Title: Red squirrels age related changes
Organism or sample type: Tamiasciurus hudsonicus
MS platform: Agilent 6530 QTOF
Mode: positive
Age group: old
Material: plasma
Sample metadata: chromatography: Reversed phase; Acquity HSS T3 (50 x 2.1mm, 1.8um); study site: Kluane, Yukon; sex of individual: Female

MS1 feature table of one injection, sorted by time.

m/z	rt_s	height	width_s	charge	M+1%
268.088	658	3.5e3	5	-	-
415.164	658	3.1e3	4	-	-
203.126	658	3.0e3	5	-	-
222.113	659	3.7e3	5	-	-
149.003	663	3.2e3	363	-	-
244.154	666	3.3e3	6	-	-
201.112	668	8.6e3	8	-	-
218.139	668	3.8e3	7	-	-
255.122	668	3.0e3	6	-	-
251.127	668	8.8e3	6	1	15
252.631	671	6.3e3	5	2	51
288.192	672	3.9e3	7	1	21
169.120	674	4.0e3	5	-	-
237.112	674	3.3e3	7	-	-
209.094	675	1.0e4	4	-	-
151.050	675	3.5e3	6	-	-
227.126	676	1.8e4	9	1	12
155.107	676	7.7e3	8	1	12
195.099	677	1.2e4	8	-	-
230.099	677	3.4e3	6	-	-
163.039	679	1.0e4	5	1	12
613.341	679	6.4e3	4	1	30
608.384	679	3.3e3	4	1	35
302.196	681	4.2e3	6	1	22
667.300	682	5.4e3	5	2	66
456.217	685	1.8e4	6	1	27
213.111	686	3.9e3	7	-	-
209.116	688	3.1e3	10	-	-
229.141	691	6.2e3	5	-	-
281.185	693	6.8e3	5	-	-
258.207	693	1.2e4	5	1	20
197.115	695	8.2e3	5	-	-
157.122	695	5.7e3	5	1	13
139.112	695	5.4e3	5	1	14
200.128	698	2.0e4	5	1	15
222.111	698	1.3e4	5	-	-
184.993	701	3.8e3	73	-	-
205.084	703	2.9e3	6	-	-
211.096	704	7.3e3	3	1	15
171.102	704	3.3e3	5	-	-
267.124	704	5.2e3	5	-	-
329.187	707	3.7e3	4	2	33
340.179	708	5.5e3	4	2	32
657.367	708	3.4e3	4	1	32
281.138	711	4.6e3	11	-	-
212.070	711	2.9e3	5	-	-
191.087	712	8.7e3	5	-	-
190.086	712	4.1e3	5	-	-
213.067	712	5.4e3	5	-	-
490.765	715	3.0e3	4	1	19
300.218	715	3.2e3	5	-	-
183.100	716	6.7e3	6	1	14
548.316	716	5.3e3	6	1	36
143.107	716	3.8e3	5	-	-
125.096	716	3.1e3	6	-	-
258.207	722	1.5e4	5	1	17
361.141	722	6.6e3	5	1	22
273.654	723	1.1e4	4	2	35
207.100	726	4.8e3	5	-	-
184.994	726	4.1e3	9	-	-
227.127	727	6.5e3	9	1	14
195.101	727	3.6e3	7	-	-
300.217	729	1.2e4	5	1	22
247.131	734	5.4e3	5	-	-
351.201	734	3.1e3	4	1	16
362.191	734	4.5e3	4	2	38
151.076	737	9.1e3	9	1	12
209.117	738	6.3e3	9	1	15
249.113	739	7.3e3	5	1	15
213.112	739	3.8e3	5	-	-
223.096	740	9.2e3	6	-	-
183.102	740	3.8e3	6	1	17
197.115	743	5.8e3	12	-	-
237.112	746	4.0e3	6	-	-
238.141	747	4.1e3	5	-	-
319.117	747	4.0e3	5	1	27
188.163	747	4.4e3	4	1	14
198.148	747	3.8e3	5	-	-
155.106	748	8.9e3	6	1	13
195.100	748	1.5e4	6	1	11
188.165	748	3.7e3	7	1	16
184.991	750	4.4e3	66	-	-
384.206	758	4.2e3	5	2	34
143.960	763	4.9e3	171	-	-
107.029	765	3.3e3	278	-	-
225.113	766	5.7e3	8	-	-
199.131	768	5.8e3	11	-	-
227.126	768	3.3e3	9	-	-
283.154	770	3.3e3	17	-	-
175.112	771	5.7e3	5	1	21
283.154	774	3.2e3	19	1	20
171.138	777	2.0e4	5	1	13
157.123	777	1.5e4	6	1	14
118.552	777	1.1e4	5	-	-
221.115	778	3.7e3	6	1	19
139.112	779	3.9e3	8	-	-
219.101	780	5.3e3	5	-	-
197.116	781	5.3e3	8	-	-
211.130	786	1.1e4	10	1	14
292.192	791	1.8e4	5	1	20
185.118	791	6.1e3	6	1	11
225.111	791	1.3e4	9	1	14
314.233	791	1.2e4	5	1	20
233.093	791	5.3e3	9	1	14
98.984	791	3.3e3	9	-	-
155.048	791	3.2e3	8	-	-
283.200	794	9.9e3	6	1	21
331.203	796	5.8e3	5	1	25
247.131	796	9.2e3	5	1	15
207.137	796	3.0e3	14	-	-
155.107	800	5.8e3	6	-	-
109.101	800	3.3e3	6	-	-
166.087	800	3.1e3	6	-	-
267.157	800	2.9e3	37	-	-
177.089	800	5.7e3	5	-	-
237.113	800	4.9e3	5	-	-
181.122	801	3.7e3	6	1	19
203.105	801	3.4e3	5	1	19
184.991	803	4.5e3	39	-	-
214.145	804	3.7e3	5	-	-
115.039	805	4.1e3	5	-	-
253.109	805	1.0e4	5	1	14
236.128	806	1.2e4	7	1	22
258.111	806	7.1e3	5	-	-
143.960	808	5.3e3	49	-	-
190.127	808	4.5e3	5	-	-
195.103	809	4.7e3	2	-	-
331.175	814	4.5e3	4	-	-
97.970	815	5.6e3	156	-	-
361.202	816	1.1e4	5	1	25
383.186	816	3.5e3	7	1	26
267.157	817	7.5e3	15	-	-
273.655	820	4.6e3	5	2	38
197.115	821	8.9e3	6	1	12
173.117	821	3.5e3	5	-	-
195.100	821	2.0e4	6	-	-
113.096	821	3.6e3	6	-	-
214.089	822	8.9e3	5	-	-
236.071	822	1.3e4	5	-	-
183.137	822	4.1e3	5	-	-
165.125	822	3.0e3	6	-	-
223.131	823	9.6e3	6	-	-
277.041	824	1.2e4	7	1	21
97.990	824	8.8e3	5	-	-
253.067	824	4.4e3	8	-	-
133.065	824	2.1e4	6	-	-
230.049	824	1.7e4	5	1	13
246.021	824	1.6e4	6	1	20
151.076	824	1.3e4	5	1	12
339.092	824	1.3e4	4	-	-
380.117	824	1.0e4	4	-	-
235.028	824	7.5e3	6	-	-
136.042	824	7.1e3	6	-	-
189.023	824	6.2e3	5	1	14
139.019	824	6.0e3	7	-	-
357.129	824	5.8e3	4	1	28
276.055	824	5.7e3	6	-	-
396.089	824	5.2e3	4	-	-
289.052	824	3.9e3	7	-	-
355.064	824	3.1e3	5	1	27
395.084	824	3.0e3	4	-	-
190.562	825	6.9e3	4	2	31
287.049	825	6.6e3	6	1	20
136.043	825	6.6e3	7	-	-
209.116	825	1.8e4	7	-	-
281.138	825	4.7e3	7	-	-
187.133	826	7.7e3	6	-	-
180.102	826	3.7e3	6	-	-
227.127	826	3.4e3	13	-	-
169.122	827	6.3e3	23	1	14
158.008	834	3.7e3	289	-	-
139.965	834	2.9e3	100	-	-
185.119	835	1.6e4	5	1	12
203.128	836	7.6e3	5	-	-
143.963	840	4.8e3	5	-	-
297.169	841	3.2e3	20	-	-
747.406	843	3.3e3	4	1	45
299.184	843	7.5e3	12	1	21
223.131	843	6.4e3	7	1	23
330.140	845	3.8e3	5	-	-
143.960	845	5.6e3	24	-	-
253.142	846	2.9e3	48	-	-
188.201	848	4.6e3	5	1	14
214.145	849	7.1e3	5	1	17
236.128	849	4.1e3	7	-	-
564.311	850	4.8e3	6	1	34
233.115	850	3.4e3	6	-	-
199.133	851	3.0e3	6	-	-
221.116	852	4.7e3	5	1	17
327.179	853	5.2e3	34	-	-
172.977	854	1.3e4	679	-	-
295.153	855	7.1e3	7	1	18
267.158	855	7.3e3	17	1	19
143.960	856	5.5e3	7	-	-
121.099	857	6.1e3	15	1	14
243.157	858	4.2e3	15	-	-
171.138	859	6.0e3	15	-	-
95.086	859	4.4e3	12	-	-
209.117	860	1.3e4	10	1	13
155.107	860	7.7e3	7	1	12
187.133	860	6.2e3	7	-	-
143.961	861	5.7e3	49	-	-
237.116	861	3.3e3	6	-	-
252.158	862	5.5e3	5	-	-
212.152	862	5.2e3	3	-	-
230.176	862	4.6e3	5	-	-
248.169	863	1.6e4	5	-	-
139.112	865	2.0e4	13	1	11
163.112	867	1.2e4	6	1	14
295.151	869	4.5e3	5	-	-
462.268	870	3.2e3	7	1	34
213.147	876	5.4e3	10	-	-
379.212	876	4.1e3	5	1	25
285.168	877	2.9e3	9	-	-
268.188	879	5.2e3	6	-	-
253.142	880	7.5e3	7	-	-
214.181	880	7.0e3	6	-	-
143.962	881	5.6e3	6	-	-
297.168	881	3.2e3	20	-	-
236.163	881	3.1e3	3	-	-
263.126	882	1.0e4	5	-	-
223.133	882	4.9e3	7	-	-
261.111	883	1.3e4	6	1	14
358.259	887	7.5e3	5	1	26
191.164	888	4.7e3	7	-	-
59.050	888	3.4e3	7	-	-
245.081	889	9.2e3	5	-	-
241.143	889	8.4e3	6	1	13
149.020	889	6.2e3	4	-	-
223.110	890	3.2e3	4	-	-
570.341	890	1.1e4	8	1	30
136.059	890	3.0e3	6	-	-
383.270	891	7.8e3	4	1	28
119.050	891	6.0e3	6	1	12
216.196	891	5.2e3	5	1	13
74.097	891	5.2e3	5	-	-
238.179	891	4.2e3	5	-	-
216.194	892	5.4e3	4	1	13
291.159	893	4.1e3	8	-	-
221.117	895	5.2e3	7	1	18
185.119	898	4.8e3	5	-	-
217.144	898	4.0e3	5	1	17
265.146	899	3.3e3	11	-	-
227.128	900	3.1e3	5	-	-
209.117	901	6.2e3	5	-	-
570.341	904	8.7e3	9	1	28
142.966	904	5.3e3	562	-	-
199.134	906	4.9e3	6	1	19
149.004	906	2.9e3	15	-	-
363.226	907	4.4e3	6	1	29
233.150	908	3.1e3	5	-	-
295.153	909	6.4e3	7	1	21
177.056	909	6.5e3	5	1	12
245.080	910	1.5e4	5	1	15
223.121	910	4.2e3	4	-	-
235.132	910	3.4e3	7	-	-
143.962	911	6.0e3	10	-	-
375.215	911	3.5e3	5	1	30
347.187	913	5.3e3	5	1	25
230.097	913	6.7e3	6	-	-
155.571	914	7.0e3	6	2	25
548.317	914	6.8e3	6	1	40
301.216	914	5.7e3	5	1	22
315.115	914	4.4e3	5	-	-
135.056	914	3.3e3	6	-	-
231.159	914	3.6e3	6	-	-
327.180	915	5.4e3	45	-	-
267.158	916	5.1e3	14	1	22
255.158	917	1.6e4	12	-	-
223.133	917	4.0e3	38	-	-
296.213	919	3.8e3	5	-	-
293.176	919	3.6e3	6	-	-
362.254	921	3.3e3	6	-	-
149.004	922	3.1e3	195	-	-
209.118	923	3.8e3	7	-	-
139.966	924	3.0e3	148	-	-
180.136	926	1.7e4	5	1	10
265.144	930	3.7e3	15	1	19
271.158	930	2.9e3	6	-	-
477.214	931	3.3e3	6	-	-
271.155	931	3.1e3	4	-	-
207.137	934	2.9e3	5	-	-
228.160	934	4.2e3	5	-	-
295.154	934	3.5e3	10	-	-
250.142	935	5.7e3	5	1	27
347.222	936	7.0e3	5	1	26
369.206	937	3.4e3	4	1	31
328.249	938	1.7e4	5	1	25
239.128	940	5.1e3	4	-	-
255.158	943	1.4e4	11	1	14
251.130	943	3.9e3	5	-	-
297.170	943	3.3e3	22	-	-
258.115	944	4.0e3	5	1	29
263.162	946	3.2e3	13	-	-
437.218	946	3.5e3	7	-	-
377.244	947	6.6e3	5	1	26
262.662	947	6.7e3	10	-	-
143.960	947	6.4e3	36	-	-
252.158	949	1.1e4	6	-	-
230.176	949	6.5e3	5	-	-
321.170	950	3.5e3	9	-	-
143.962	955	6.8e3	15	-	-
255.160	956	1.6e4	5	1	17
295.154	956	4.2e3	19	-	-
274.184	956	1.1e4	5	1	20
272.187	956	5.6e3	4	-	-
477.211	958	3.5e3	5	1	28
237.148	958	5.0e3	4	-	-
437.219	958	4.5e3	5	1	30
205.121	960	3.2e3	7	-	-
263.133	962	4.4e3	4	-	-
279.161	963	4.0e3	5	-	-
223.133	964	7.5e3	8	-	-
209.116	964	6.8e3	6	-	-
245.116	964	4.6e3	9	1	21
211.131	964	3.0e3	8	-	-
493.208	965	3.1e3	5	-	-
295.177	966	3.7e3	4	-	-
325.164	967	6.3e3	15	1	22
207.137	967	5.9e3	9	1	19
253.145	968	4.0e3	20	1	28
403.210	969	1.2e4	15	1	23
381.228	969	8.4e3	9	-	-
940.961	969	3.8e3	5	2	98
197.153	969	3.5e3	6	-	-
275.128	969	3.1e3	15	-	-
311.184	970	1.7e4	12	1	20
363.218	970	5.0e3	9	-	-
237.147	970	9.5e3	7	1	18
941.212	970	4.0e3	5	-	-
405.223	970	3.1e3	17	-	-
279.158	971	6.1e3	15	1	18
295.159	971	3.0e3	4	-	-
274.187	973	4.7e3	5	-	-
245.116	977	5.3e3	5	-	-
348.275	977	4.8e3	5	1	25
182.985	978	1.0e4	663	-	-
283.204	978	4.5e3	7	-	-
250.178	979	1.3e4	6	-	-
249.148	979	3.6e3	21	-	-
183.080	981	2.9e3	6	-	-
573.232	984	9.4e3	5	1	35
551.250	984	8.0e3	5	1	32
777.694	984	4.8e3	5	1	21
375.217	984	4.7e3	6	1	31
143.960	985	6.6e3	30	-	-
113.964	985	3.5e3	193	-	-
287.070	986	5.2e3	5	1	22
301.217	988	1.9e4	5	1	22
230.097	988	1.5e4	5	1	14
530.306	988	1.0e4	5	1	37
590.310	988	4.7e3	4	1	32
357.205	988	3.2e3	6	-	-
291.160	989	5.9e3	9	1	19
281.212	991	2.1e4	6	1	21
248.101	991	4.0e3	6	2	32
479.227	991	1.8e4	5	1	28
457.244	991	7.7e3	5	1	30
451.230	992	6.8e3	12	1	28
211.132	992	4.4e3	5	1	14
403.211	992	3.3e3	10	-	-
171.138	993	3.0e3	8	-	-
153.126	993	3.0e3	7	-	-
193.122	994	3.7e3	6	-	-
299.163	995	1.6e4	5	1	20
239.131	997	4.9e3	3	-	-
387.181	998	1.1e4	5	1	28
404.208	998	6.7e3	5	-	-
290.212	999	1.0e4	5	-	-
291.208	999	3.2e3	5	-	-
330.263	999	3.1e3	9	-	-
291.157	1000	4.3e3	6	-	-
289.175	1000	3.0e3	7	-	-
223.166	1001	8.0e3	4	-	-
241.144	1002	5.6e3	9	-	-
195.138	1003	1.0e4	5	1	17
227.165	1003	8.5e3	5	1	15
235.132	1004	7.7e3	6	-	-
213.150	1004	4.0e3	5	-	-
253.144	1004	3.7e3	5	-	-
271.089	1005	4.0e3	6	1	27
263.127	1006	9.0e3	5	-	-
240.069	1006	3.0e3	4	-	-
277.143	1007	5.8e3	7	-	-
194.118	1007	1.3e4	5	-	-
311.185	1007	4.5e3	22	1	28
255.160	1007	4.3e3	7	-	-
584.357	1007	3.6e3	9	-	-
223.164	1008	1.4e4	3	-	-
552.331	1009	3.7e3	5	1	38
201.185	1009	5.4e3	8	1	18
197.094	1009	3.8e3	5	1	17
223.167	1010	1.2e4	4	-	-
183.173	1010	3.1e3	9	1	15
279.158	1012	4.6e3	7	1	30
680.004	1013	4.4e3	6	3	116
235.136	1014	3.2e3	6	-	-
206.121	1016	1.0e4	6	-	-
228.103	1016	5.7e3	5	-	-
451.231	1016	3.4e3	9	-	-
